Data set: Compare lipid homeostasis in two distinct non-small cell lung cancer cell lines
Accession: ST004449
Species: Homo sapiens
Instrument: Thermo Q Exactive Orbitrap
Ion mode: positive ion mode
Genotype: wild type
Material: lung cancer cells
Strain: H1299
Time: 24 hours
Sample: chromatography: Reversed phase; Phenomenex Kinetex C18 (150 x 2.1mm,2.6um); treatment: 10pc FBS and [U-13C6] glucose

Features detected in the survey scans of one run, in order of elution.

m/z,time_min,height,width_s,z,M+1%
757.5492,13.39,4.5e5,4,-,-
726.6029,13.40,2.7e6,5,-,-
725.5994,13.40,2.2e6,6,-,-
737.6399,13.40,1.8e6,5,1,57
741.6534,13.40,1.6e6,5,1,71
741.6394,13.40,1.1e6,5,1,42
745.6661,13.40,9.6e5,5,1,51
938.2862,13.40,8.8e5,5,1,82
1093.8902,13.40,7.1e5,17,-,-
740.5572,13.40,6.9e5,6,1,43
714.5888,13.40,6.8e5,5,-,-
639.6019,13.40,6.0e5,4,-,-
633.5819,13.40,4.7e5,6,-,-
975.9288,13.40,4.6e5,16,-,-
896.6206,13.40,3.9e5,13,1,67
523.5191,13.40,3.7e5,4,-,-
534.5557,13.40,2.9e6,5,1,38
848.6480,13.40,2.2e6,6,-,-
844.6344,13.40,2.1e6,6,1,86
552.5661,13.40,1.9e6,4,-,-
724.5962,13.40,1.8e6,6,-,-
526.5289,13.40,1.5e6,5,-,-
843.6310,13.40,1.4e6,7,-,-
723.6612,13.40,1.4e6,5,1,43
851.6577,13.40,1.4e6,8,1,57
540.5758,13.40,1.2e6,4,-,-
538.5690,13.40,9.9e5,5,-,-
638.5984,13.40,8.6e5,6,-,-
554.5728,13.40,8.1e5,5,-,-
635.5883,13.40,7.8e5,5,-,-
716.6128,13.40,7.7e5,4,1,44
755.5410,13.40,7.6e5,4,-,-
957.8679,13.40,6.2e5,15,1,36
646.6251,13.40,6.0e5,6,-,-
559.5899,13.40,5.6e5,4,-,-
546.5961,13.40,5.4e5,4,-,-
668.6186,13.40,5.3e5,4,-,-
710.5926,13.40,5.1e5,6,1,51
640.6052,13.40,4.8e5,5,-,-
651.6418,13.40,4.1e5,6,-,-
